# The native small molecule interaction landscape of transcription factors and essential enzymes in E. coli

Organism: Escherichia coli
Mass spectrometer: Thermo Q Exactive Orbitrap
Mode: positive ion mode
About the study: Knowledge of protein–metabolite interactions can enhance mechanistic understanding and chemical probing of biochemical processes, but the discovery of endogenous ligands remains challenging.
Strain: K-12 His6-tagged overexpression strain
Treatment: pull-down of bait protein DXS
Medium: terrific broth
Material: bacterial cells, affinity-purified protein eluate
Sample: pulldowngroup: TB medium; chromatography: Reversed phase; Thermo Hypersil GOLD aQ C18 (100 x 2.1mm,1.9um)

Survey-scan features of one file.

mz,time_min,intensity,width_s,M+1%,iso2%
265.362,0.59,1.6e5,23,-,-
221.892,0.84,1.5e5,5,-,-
128.953,0.86,1.3e7,5,-,-
144.927,0.86,3.9e5,4,-,-
301.224,0.91,1.4e6,7,-,-
467.208,0.91,2.5e5,6,-,-
239.224,0.92,1.3e9,8,13,33
297.183,0.92,5.7e7,5,14,64
219.242,0.92,1.6e7,8,14,-
277.201,0.92,1.0e7,6,13,34
240.221,0.92,8.8e6,8,-,-
160.086,0.92,6.8e6,8,-,-
301.177,0.92,6.5e6,5,-,-
255.219,0.92,4.8e6,8,17,-
242.218,0.92,3.0e6,8,19,-
337.146,0.92,3.9e5,6,-,-
241.321,0.92,3.3e5,8,-,-
162.083,0.97,2.4e6,8,-,-
263.109,0.97,8.9e5,7,-,-
239.127,0.97,8.4e5,8,-,-
198.063,0.97,8.2e5,7,-,-
1336.344,0.97,3.6e5,7,-,-
231.084,0.97,2.7e5,7,-,-
323.206,0.97,2.2e5,6,-,-
118.122,0.99,3.6e8,38,7,-
279.263,0.99,8.4e6,10,17,-
350.834,0.99,4.9e6,5,-,-
284.862,0.99,3.7e6,5,-,-
352.831,0.99,3.1e6,5,-,-
390.826,0.99,2.6e6,4,-,-
286.859,0.99,2.2e6,5,-,-
200.125,0.99,2.1e6,8,-,-
244.870,0.99,2.1e6,5,-,-
245.099,0.99,2.0e6,7,-,-
304.026,0.99,1.7e6,5,-,-
164.929,0.99,1.6e6,6,-,-
392.823,0.99,1.6e6,4,-,-
257.217,0.99,1.4e6,6,-,-
246.867,0.99,1.3e6,5,-,-
257.098,0.99,1.3e6,5,-,-
